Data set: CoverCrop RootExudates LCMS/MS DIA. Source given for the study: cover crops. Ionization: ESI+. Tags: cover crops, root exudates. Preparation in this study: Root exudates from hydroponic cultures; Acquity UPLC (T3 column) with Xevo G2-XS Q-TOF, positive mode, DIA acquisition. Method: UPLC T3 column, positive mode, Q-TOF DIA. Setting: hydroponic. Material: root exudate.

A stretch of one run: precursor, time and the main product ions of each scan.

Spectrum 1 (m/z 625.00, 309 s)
HIGH (above 25% of base peak): 149.024	207.066	265.108	298.217	354.189	421.111	597.346 | MID (5-25%): 120.081	121.028	146.061	150.027	156.077	157.051	189.055	201.115	208.070	216.139	229.049	266.112	292.133	299.219	305.101	355.194	363.068	381.119	393.152	405.246	410.233	422.114	450.294	479.152	545.249	559.313	563.377	598.349	611.325

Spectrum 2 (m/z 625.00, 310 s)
HIGH (above 25% of base peak): 149.024	207.066	265.108	298.217	354.189	421.110	597.346 | MID (5-25%): 112.112	121.029	122.097	146.062	150.027	157.051	170.097	177.099	189.056	201.115	208.069	214.087	216.138	229.049	266.111	299.220	305.100	346.258	381.118	393.154	405.246	422.115	450.294	479.154	497.201	545.250	563.378	598.348	611.324

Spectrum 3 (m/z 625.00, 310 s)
HIGH (above 25% of base peak): 149.024	207.066	216.139	265.108	298.217	354.189	421.111	597.346 | MID (5-25%): 112.112	121.029	122.097	146.061	150.028	170.097	177.100	189.055	201.115	208.069	214.087	242.118	266.112	299.220	305.100	346.259	381.118	393.154	405.247	422.115	429.237	479.152	497.200	545.250	563.379	598.349	611.324	613.320

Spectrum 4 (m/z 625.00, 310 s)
HIGH (above 25% of base peak): 149.024	207.066	216.139	265.108	298.217	354.190	421.111	545.250	597.346 | MID (5-25%): 121.029	122.097	150.028	170.096	177.100	185.120	189.056	201.115	208.070	214.087	214.159	242.119	266.111	296.150	299.219	305.100	346.259	381.120	393.153	405.246	425.215	429.238	463.324	469.210	479.153	598.349	611.325

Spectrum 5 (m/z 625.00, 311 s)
HIGH (above 25% of base peak): 149.024	207.066	214.087	216.139	265.108	298.217	354.189	421.111	597.346 | MID (5-25%): 121.029	122.097	170.097	177.099	185.120	189.056	201.115	208.069	214.159	242.118	266.112	296.148	299.220	305.100	346.259	393.153	405.246	425.215	429.237	463.325	469.209	479.153	523.308	545.250	546.254	598.349	611.324

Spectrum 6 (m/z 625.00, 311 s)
HIGH (above 25% of base peak): 149.024	207.066	214.087	216.138	265.108	298.217	354.189	421.111	479.152	597.346 | MID (5-25%): 121.029	122.097	170.097	177.099	189.056	201.115	208.069	215.116	242.118	251.093	266.111	293.212	296.147	299.220	305.100	393.153	405.245	425.216	463.325	469.208	487.312	523.307	545.250	551.175	598.349	611.325

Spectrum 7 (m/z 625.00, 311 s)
HIGH (above 25% of base peak): 149.024	207.066	214.087	265.108	298.217	354.189	421.111	479.153 | MID (5-25%): 121.029	122.097	150.027	177.099	189.055	201.115	208.069	216.138	242.118	251.092	266.111	293.212	296.148	299.220	305.100	355.193	393.153	405.246	425.214	465.138	469.209	470.207	487.313	523.308	545.249	551.174	597.345	611.324

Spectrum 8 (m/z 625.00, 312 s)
HIGH (above 25% of base peak): 149.024	207.066	214.087	265.107	298.217	354.189	421.110 | MID (5-25%): 121.029	135.081	150.027	177.099	189.055	201.115	208.069	215.091	216.138	242.118	251.093	266.111	293.212	296.147	299.220	305.100	393.153	405.246	422.115	465.137	469.210	470.207	479.152	487.312	523.309	545.251	551.173	597.345	611.324

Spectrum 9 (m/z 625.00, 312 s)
HIGH (above 25% of base peak): 149.024	207.066	214.086	265.107	298.217	354.189	421.110	551.174 | MID (5-25%): 121.029	135.081	150.027	177.098	189.055	201.115	208.069	215.114	216.138	251.093	266.111	293.212	296.147	299.220	305.099	348.196	355.192	381.119	393.152	405.246	422.114	465.137	469.209	479.152	487.312	523.308	545.249	552.178

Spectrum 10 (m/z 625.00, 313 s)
HIGH (above 25% of base peak): 149.024	207.066	265.108	298.217	421.111	551.174 | MID (5-25%): 121.029	122.097	135.081	150.026	177.099	189.055	201.115	208.069	214.086	215.114	216.138	229.049	251.094	266.112	293.212	296.147	299.220	305.101	354.189	381.118	393.152	405.246	422.113	465.138	469.208	479.153	487.313	523.308	545.249	552.177

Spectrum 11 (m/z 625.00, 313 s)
HIGH (above 25% of base peak): 149.024	207.066	265.108	298.217	421.111	487.313	551.173 | MID (5-25%): 121.029	122.097	135.081	150.026	177.098	189.054	201.115	208.068	214.087	215.114	216.138	229.049	251.093	266.111	292.227	293.212	299.219	305.100	310.238	331.209	354.189	393.153	405.246	465.138	479.152	523.310	545.251	552.177	563.377

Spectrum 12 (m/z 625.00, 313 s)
HIGH (above 25% of base peak): 149.024	207.066	216.138	265.108	298.217	421.111	479.152	487.312	551.174 | MID (5-25%): 121.029	122.097	135.081	150.027	177.099	189.055	193.051	201.115	208.069	215.114	229.049	251.095	266.112	292.227	293.215	299.220	305.100	310.238	311.227	331.209	354.189	393.152	405.246	465.138	523.310	552.179	563.377

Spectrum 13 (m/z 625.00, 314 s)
HIGH (above 25% of base peak): 149.024	207.066	216.139	229.048	265.108	292.228	298.217	421.111	479.153	487.313	551.174 | MID (5-25%): 121.029	122.097	130.029	135.081	177.099	189.054	193.050	201.115	208.068	251.095	266.111	293.215	299.220	305.099	310.237	311.230	331.210	354.189	393.153	405.246	465.138	471.317	523.309	552.178	563.378

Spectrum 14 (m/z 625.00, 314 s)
HIGH (above 25% of base peak): 149.024	207.066	216.138	229.048	265.108	298.217	421.111	479.152	523.309	551.174 | MID (5-25%): 102.035	121.029	122.097	128.062	130.029	135.081	177.101	189.055	193.051	201.115	208.069	251.095	266.112	292.228	293.214	299.220	310.238	331.209	354.189	393.153	405.245	465.137	471.317	487.313	552.178	563.378

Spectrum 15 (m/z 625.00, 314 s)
HIGH (above 25% of base peak): 149.024	207.066	216.139	229.048	265.108	298.217	421.111	479.152	523.309	551.174 | MID (5-25%): 102.035	121.029	122.097	127.055	130.029	133.087	135.081	177.101	189.055	201.115	208.069	251.093	266.112	292.228	299.220	310.238	331.209	393.153	397.209	405.246	465.137	471.317	487.313	542.261	552.177	563.377

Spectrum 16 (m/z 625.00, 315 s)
HIGH (above 25% of base peak): 130.029	149.024	207.066	216.139	229.047	265.108	298.217	421.111	479.154	551.173 | MID (5-25%): 102.034	121.029	122.097	133.087	135.081	148.040	177.102	189.054	201.115	208.069	251.093	266.110	299.220	310.238	331.209	393.153	397.209	422.114	465.137	471.317	487.313	510.246	523.308	542.262	552.178	563.378

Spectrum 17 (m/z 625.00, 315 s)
HIGH (above 25% of base peak): 102.034	130.029	149.024	207.066	216.139	229.048	265.108	298.217	421.111 | MID (5-25%): 121.029	122.096	128.061	133.087	135.081	148.040	177.100	189.055	201.115	208.070	221.064	251.093	266.110	299.220	331.210	393.152	397.209	422.114	465.138	471.317	479.153	487.312	510.246	523.307	542.260	551.173	563.378

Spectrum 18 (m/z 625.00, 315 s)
HIGH (above 25% of base peak): 102.035	130.029	149.024	207.066	216.139	229.047	265.107	298.217	331.209	421.110	479.152 | MID (5-25%): 121.029	122.096	133.087	135.081	148.039	171.006	177.100	189.052	201.115	208.069	221.064	251.093	266.111	290.212	299.220	308.222	393.152	397.207	422.114	465.136	471.318	487.312	510.245	523.308	542.259

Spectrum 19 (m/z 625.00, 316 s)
HIGH (above 25% of base peak): 102.034	130.029	149.024	207.066	216.139	229.048	265.108	290.212	298.217	308.223	331.210	421.110	479.152 | MID (5-25%): 121.029	122.097	128.062	135.081	148.040	171.005	177.100	189.053	201.115	208.069	221.064	251.093	266.111	299.219	309.225	354.188	393.153	422.115	465.138	471.319	487.314	510.247	523.308

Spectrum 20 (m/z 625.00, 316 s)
HIGH (above 25% of base peak): 149.024	207.066	229.048	265.108	290.212	308.223	331.209	421.110	479.153 | MID (5-25%): 102.035	121.029	130.030	135.080	136.076	150.028	157.051	171.006	177.099	189.051	208.069	216.139	221.064	262.217	266.111	291.215	298.217	299.218	309.226	332.213	422.115	462.270	465.137	471.319	480.156	487.314	523.307

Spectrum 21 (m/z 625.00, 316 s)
HIGH (above 25% of base peak): 149.024	207.066	229.048	265.108	290.212	308.222	421.111 | MID (5-25%): 121.029	135.080	136.076	171.005	177.099	179.130	189.054	208.069	262.217	291.215	298.217	309.226	331.209	422.114	479.153	480.156	487.314 | LOW (below 5%): 102.035	122.061	130.030	146.061	150.028	157.050	230.052	266.111	332.213	449.273	462.273	465.137

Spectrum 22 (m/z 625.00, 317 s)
HIGH (above 25% of base peak): 149.024	207.066	229.048	265.108	290.212	308.223	421.111 | MID (5-25%): 136.076	262.218	291.215	309.226	331.210	479.153 | LOW (below 5%): 121.029	122.061	135.080	146.061	157.051	171.006	177.099	179.131	189.055	193.050	208.069	230.052	266.111	332.214	393.154	422.116	449.272	462.272	465.138	471.318	480.158	489.270	585.253

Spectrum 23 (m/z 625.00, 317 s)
HIGH (above 25% of base peak): 149.024	207.066	229.048	265.108	290.212	308.223	331.210	421.111	479.153 | MID (5-25%): 121.029	136.076	146.061	179.130	208.069	262.218	291.215	309.226	422.114	480.157	597.219 | LOW (below 5%): 120.081	122.060	129.067	150.027	157.051	171.005	177.100	189.056	193.050	230.052	251.091	266.111	332.213	449.272	465.138	489.272

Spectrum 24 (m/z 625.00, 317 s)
HIGH (above 25% of base peak): 149.024	207.066	229.048	265.108	290.212	308.223	331.209	421.111	479.153 | MID (5-25%): 120.081	121.029	136.075	146.061	150.028	157.051	171.005	177.100	179.131	189.056	193.051	208.069	230.052	262.217	266.112	291.215	309.226	332.213	422.115	449.272	465.138	480.157	597.217 | LOW (below 5%): 112.113	251.092	393.152	471.319

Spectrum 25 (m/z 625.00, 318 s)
HIGH (above 25% of base peak): 149.024	207.066	229.048	265.108	290.212	308.223	331.210	421.111	479.153 | MID (5-25%): 114.091	120.081	121.029	136.075	146.060	150.027	157.051	171.006	177.100	189.056	193.051	208.069	215.114	230.051	266.111	277.155	291.214	292.226	309.226	332.213	393.152	418.234	422.115	449.271	465.138	480.157	597.217

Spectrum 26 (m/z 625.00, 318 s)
HIGH (above 25% of base peak): 149.024	207.066	229.048	265.108	308.223	331.210	421.111	479.153 | MID (5-25%): 114.091	120.081	121.029	142.087	146.061	150.027	157.050	171.006	177.099	189.055	193.050	208.069	215.113	266.111	277.156	290.211	292.228	310.237	332.215	418.233	422.116	449.272	465.137	469.303	480.157	597.217	598.221	599.306

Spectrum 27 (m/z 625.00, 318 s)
HIGH (above 25% of base peak): 120.081	149.024	207.066	229.048	265.108	277.156	292.228	331.210	421.111	479.153	597.216 | MID (5-25%): 114.092	121.029	142.086	146.061	157.051	177.101	189.056	193.050	208.068	215.114	266.111	293.230	308.222	310.238	332.215	363.143	418.233	418.304	465.138	469.303	480.157	541.227	563.379	598.220	599.307

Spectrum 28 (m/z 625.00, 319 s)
HIGH (above 25% of base peak): 120.081	149.024	207.066	229.048	265.108	277.155	292.228	310.238	331.210	418.234	421.111	479.153	597.216	599.307 | MID (5-25%): 114.092	121.029	142.086	146.061	157.051	177.101	189.055	208.069	215.114	261.161	266.111	293.229	332.214	418.303	449.272	465.138	469.302	471.318	480.157	563.377	598.221	600.311

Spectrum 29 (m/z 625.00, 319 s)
HIGH (above 25% of base peak): 120.081	149.024	207.066	265.108	277.155	292.228	310.238	331.210	418.234	479.153	597.216	599.308 | MID (5-25%): 114.092	142.086	146.061	157.050	177.102	189.056	208.068	215.114	229.049	261.160	266.112	278.158	293.228	332.215	407.132	419.237	421.111	449.272	469.302	471.318	480.158	562.266	598.220	600.311

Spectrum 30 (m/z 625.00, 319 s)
HIGH (above 25% of base peak): 120.081	149.024	207.065	265.108	277.155	292.227	331.210	418.234	479.153	597.216	599.307 | MID (5-25%): 114.092	129.067	142.086	146.060	157.050	177.101	189.055	208.069	215.113	229.049	266.111	292.130	310.238	332.214	407.132	419.237	421.111	449.272	471.318	480.158	562.266	563.377	567.334	598.222	600.312
